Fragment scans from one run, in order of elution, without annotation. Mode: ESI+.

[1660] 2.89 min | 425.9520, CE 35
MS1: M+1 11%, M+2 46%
strong (>30%): 352.0209
medium (5-30%): 112.8962
weak (<5%): 357.0800 314.0635 83.0956 74.0721

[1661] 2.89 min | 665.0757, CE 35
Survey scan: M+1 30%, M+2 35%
strong (>30%): 352.0212
medium (5-30%): 654.2197 640.6252 618.2403 579.9823 468.3320 440.8005 270.8495 262.7787 203.9541 201.9758 163.1509 153.9074 112.8961

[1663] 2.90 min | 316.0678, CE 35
strong (>30%): 316.0646 159.0284 114.0917
medium (5-30%): 231.1411

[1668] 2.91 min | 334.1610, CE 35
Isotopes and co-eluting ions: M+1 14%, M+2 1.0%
strong (>30%): 59.0608
weak (<5%): 112.8963

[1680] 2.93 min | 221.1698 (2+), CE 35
strong (>30%): 203.1115 171.1261 102.0917 91.0587 90.0554 81.0701 58.0655
medium (5-30%): 302.1971 301.2136 258.1715 221.1705 207.1882 202.1082 185.1009 171.6275 145.0500 140.1438 125.0795 123.5101 123.1172 98.0240 85.0651 84.0812 72.0447 68.8000 67.0546 59.0493 57.0701

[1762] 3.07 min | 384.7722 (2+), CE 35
strong (>30%): 384.7737 102.0918
medium (5-30%): 585.3776 285.2542 284.1868 202.1079 184.1703 140.1439 123.1172 103.0952 84.0810 81.0702 58.0656
weak (<5%): 718.6118 413.5154 279.8022 203.7433 193.9801 190.4649 170.9997 157.6182 150.4094 145.0499 138.1297 128.7377 97.0410 60.9239 53.1851

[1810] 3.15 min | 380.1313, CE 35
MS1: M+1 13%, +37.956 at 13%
strong (>30%): 137.0464 112.0511
medium (5-30%): 112.8962

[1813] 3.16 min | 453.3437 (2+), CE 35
strong (>30%): 453.3450 444.3394 114.0919
medium (5-30%): 714.0132 663.1420 461.1096 444.8424 441.2779 435.3344 341.2447 340.2600 322.2498 293.6726 261.7406 228.1601 226.1921 209.1654 172.2860 113.1078 108.7960 96.0812 90.9189 83.0373 66.1753 65.5604 56.0769 52.7020 50.7747

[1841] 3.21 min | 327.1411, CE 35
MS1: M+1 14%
strong (>30%): 59.0608
weak (<5%): 137.0463

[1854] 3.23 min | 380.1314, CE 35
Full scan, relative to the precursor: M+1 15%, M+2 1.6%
strong (>30%): 137.0464 112.0511
medium (5-30%): 112.8963

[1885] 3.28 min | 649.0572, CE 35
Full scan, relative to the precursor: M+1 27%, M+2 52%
strong (>30%): 345.0012 112.8962
medium (5-30%): 307.0451

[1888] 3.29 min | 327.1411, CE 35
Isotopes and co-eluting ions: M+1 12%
strong (>30%): 59.0608
weak (<5%): 137.0463

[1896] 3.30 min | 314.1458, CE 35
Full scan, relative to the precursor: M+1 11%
strong (>30%): 137.0464

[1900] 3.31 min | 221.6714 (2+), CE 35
strong (>30%): 258.1710 123.1174 102.0919 98.9759 81.0703 58.0655
medium (5-30%): 380.2815 302.1974 259.1745 221.6724 140.1442 140.0022 124.1206 116.9864 103.0949 95.0858 84.0813 67.0544 62.0605
weak (<5%): 303.2007 158.0129 134.9969 128.1073 85.0651 79.0545

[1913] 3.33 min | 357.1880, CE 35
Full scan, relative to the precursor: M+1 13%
strong (>30%): 89.1078 72.0812
medium (5-30%): 137.0465

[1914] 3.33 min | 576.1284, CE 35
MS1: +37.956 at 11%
strong (>30%): 308.0484 307.0451
medium (5-30%): 175.0024

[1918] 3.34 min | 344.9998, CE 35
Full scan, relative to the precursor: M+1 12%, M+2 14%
strong (>30%): 345.0020 212.9584
medium (5-30%): 277.8419 209.2254 107.0777 65.0726

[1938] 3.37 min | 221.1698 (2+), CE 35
strong (>30%): 258.1710 221.1707 123.1174 102.0919 81.0703 58.0655
medium (5-30%): 380.2813 302.1974 259.1746 140.1439 95.0860 84.0812 67.0546 62.0605
weak (<5%): 128.1075 124.1208 103.0952 85.0653 79.0546

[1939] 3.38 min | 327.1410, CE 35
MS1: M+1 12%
strong (>30%): 59.0608
weak (<5%): 137.0463

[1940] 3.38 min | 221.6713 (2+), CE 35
strong (>30%): 258.1710 123.1174 102.0919 81.0703 58.0655
medium (5-30%): 380.2812 302.1974 259.1744 221.6722 140.1439 124.1208 103.0952 98.9759 95.0861 84.0813 67.0547 62.0605
weak (<5%): 381.2837 128.1076 116.9864 85.0653 79.0547 59.0689

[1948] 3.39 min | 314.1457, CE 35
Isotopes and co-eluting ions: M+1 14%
strong (>30%): 137.0464

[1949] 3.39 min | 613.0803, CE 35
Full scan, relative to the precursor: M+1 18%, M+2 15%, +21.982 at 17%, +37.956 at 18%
strong (>30%): 345.0011
medium (5-30%): 212.9585

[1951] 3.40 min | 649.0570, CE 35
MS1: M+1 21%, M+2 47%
strong (>30%): 345.0012 112.8963
medium (5-30%): 307.0453

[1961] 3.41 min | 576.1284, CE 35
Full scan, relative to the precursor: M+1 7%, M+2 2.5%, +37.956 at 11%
strong (>30%): 308.0485 307.0451
medium (5-30%): 175.0023

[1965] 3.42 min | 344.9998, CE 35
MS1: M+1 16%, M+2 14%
strong (>30%): 345.0004
medium (5-30%): 212.9587 168.1610 119.9792

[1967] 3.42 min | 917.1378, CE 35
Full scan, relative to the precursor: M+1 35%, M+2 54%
strong (>30%): 345.0010 112.8962
medium (5-30%): 380.9776 307.0451
weak (<5%): 212.9581

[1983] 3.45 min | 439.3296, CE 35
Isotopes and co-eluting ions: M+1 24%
strong (>30%): 202.1810
medium (5-30%): 102.0919
weak (<5%): 62.0604

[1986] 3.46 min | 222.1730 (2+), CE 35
strong (>30%): 259.1744 258.1710 124.1208 123.1174 103.0952 102.0919 98.9759 81.0704 58.0655
medium (5-30%): 381.2849 303.2007 302.1980 222.1737 158.0129 140.0023 116.9864 95.0860 85.0844 84.0812 82.0738 67.0545 62.0605 59.0689
weak (<5%): 260.1768 173.5453 140.1440 96.0891 79.0546

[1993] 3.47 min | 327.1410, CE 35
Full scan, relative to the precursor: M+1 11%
strong (>30%): 59.0608
weak (<5%): 137.0466

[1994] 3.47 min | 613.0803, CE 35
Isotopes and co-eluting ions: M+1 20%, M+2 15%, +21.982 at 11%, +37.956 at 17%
strong (>30%): 345.0013
medium (5-30%): 212.9586

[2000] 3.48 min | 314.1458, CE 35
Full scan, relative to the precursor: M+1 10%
strong (>30%): 137.0464

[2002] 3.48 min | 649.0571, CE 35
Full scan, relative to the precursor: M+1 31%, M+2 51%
strong (>30%): 345.0011 112.8963
medium (5-30%): 307.0453

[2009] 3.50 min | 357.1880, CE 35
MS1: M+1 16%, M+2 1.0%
strong (>30%): 89.1078 72.0812
medium (5-30%): 137.0464

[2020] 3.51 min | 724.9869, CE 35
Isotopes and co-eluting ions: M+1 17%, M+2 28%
strong (>30%): 345.0013 307.0454
medium (5-30%): 420.9329 418.9355 371.9731 346.9993 309.0457 175.0021 114.8933
weak (<5%): 653.0336 651.0375 547.4499 249.0412 160.9632 74.9809

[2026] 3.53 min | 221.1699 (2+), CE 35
strong (>30%): 258.1711 221.1707 123.1174 102.0919 81.0704 58.0655
medium (5-30%): 380.2811 302.1975 259.1746 140.1441 103.0952 95.0861 84.0813 67.0547 62.0605
weak (<5%): 381.2846 128.1076 124.1206 85.0652 82.0736

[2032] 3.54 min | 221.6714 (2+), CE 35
strong (>30%): 258.1711 123.1174 102.0919 81.0704 58.0655
medium (5-30%): 380.2817 302.1978 259.1748 221.6723 140.1441 140.0022 124.1207 116.9866 103.0951 98.9759 95.0860 84.0813 67.0547 62.0604
weak (<5%): 381.2845 303.2008 158.0130 128.1075 82.0735 59.0688 57.0701

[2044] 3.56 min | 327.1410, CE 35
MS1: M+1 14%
strong (>30%): 59.0608
weak (<5%): 137.0464

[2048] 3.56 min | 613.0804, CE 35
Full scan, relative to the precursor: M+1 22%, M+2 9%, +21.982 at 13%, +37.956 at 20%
strong (>30%): 345.0013
medium (5-30%): 212.9585

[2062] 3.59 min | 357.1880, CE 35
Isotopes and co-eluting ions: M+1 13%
strong (>30%): 89.1078 72.0812
medium (5-30%): 137.0463

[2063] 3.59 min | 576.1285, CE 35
strong (>30%): 308.0486 307.0453
medium (5-30%): 175.0025

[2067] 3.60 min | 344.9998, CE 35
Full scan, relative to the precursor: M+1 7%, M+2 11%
strong (>30%): 345.0013
medium (5-30%): 270.7750 129.0270 124.9207 112.8560 83.0480 51.0316

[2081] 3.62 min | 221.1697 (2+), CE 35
strong (>30%): 258.1711 221.1708 123.1175 102.0919 81.0703 58.0655
medium (5-30%): 404.3790 380.2790 302.1974 242.7699 192.3561 173.1853 153.5012 149.2087 144.6274 137.1420 134.6372 131.8622 121.4512 118.3169 84.0812 65.4341 62.7099 62.0604 53.6705

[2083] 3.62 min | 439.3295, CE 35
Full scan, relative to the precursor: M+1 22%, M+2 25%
strong (>30%): 202.1810
medium (5-30%): 102.0919
weak (<5%): 62.0604

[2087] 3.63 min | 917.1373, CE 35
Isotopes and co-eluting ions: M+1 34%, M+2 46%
strong (>30%): 345.0012 112.8963
medium (5-30%): 380.9777 307.0452

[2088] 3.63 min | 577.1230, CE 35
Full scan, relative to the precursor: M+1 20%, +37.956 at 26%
strong (>30%): 309.0431 307.0451
medium (5-30%): 308.0485 176.9999 175.0020
weak (<5%): 142.9535 140.0470

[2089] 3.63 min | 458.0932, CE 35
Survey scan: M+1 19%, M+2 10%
strong (>30%): 307.0448 190.0134
weak (<5%): 407.2576 271.1656 111.9581 87.9114 79.9969

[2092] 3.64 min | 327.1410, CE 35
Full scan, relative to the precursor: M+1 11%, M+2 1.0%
strong (>30%): 59.0608
weak (<5%): 137.0463

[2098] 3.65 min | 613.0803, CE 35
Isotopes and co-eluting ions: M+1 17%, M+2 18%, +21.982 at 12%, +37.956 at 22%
strong (>30%): 345.0011
medium (5-30%): 212.9583

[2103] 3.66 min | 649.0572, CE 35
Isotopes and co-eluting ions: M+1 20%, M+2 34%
strong (>30%): 345.0012 112.8962
medium (5-30%): 307.0450

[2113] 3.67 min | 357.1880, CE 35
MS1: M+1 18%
strong (>30%): 89.1078 72.0812
medium (5-30%): 137.0465

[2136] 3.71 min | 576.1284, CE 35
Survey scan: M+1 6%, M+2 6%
strong (>30%): 308.0486 307.0453
medium (5-30%): 175.0024
weak (<5%): 309.0445

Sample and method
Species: Vibrio cholerae
MS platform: Thermo Fusion Orbitrap
Material: bacterial cells
Strain: N16961 background
Method: hilic pos
Sample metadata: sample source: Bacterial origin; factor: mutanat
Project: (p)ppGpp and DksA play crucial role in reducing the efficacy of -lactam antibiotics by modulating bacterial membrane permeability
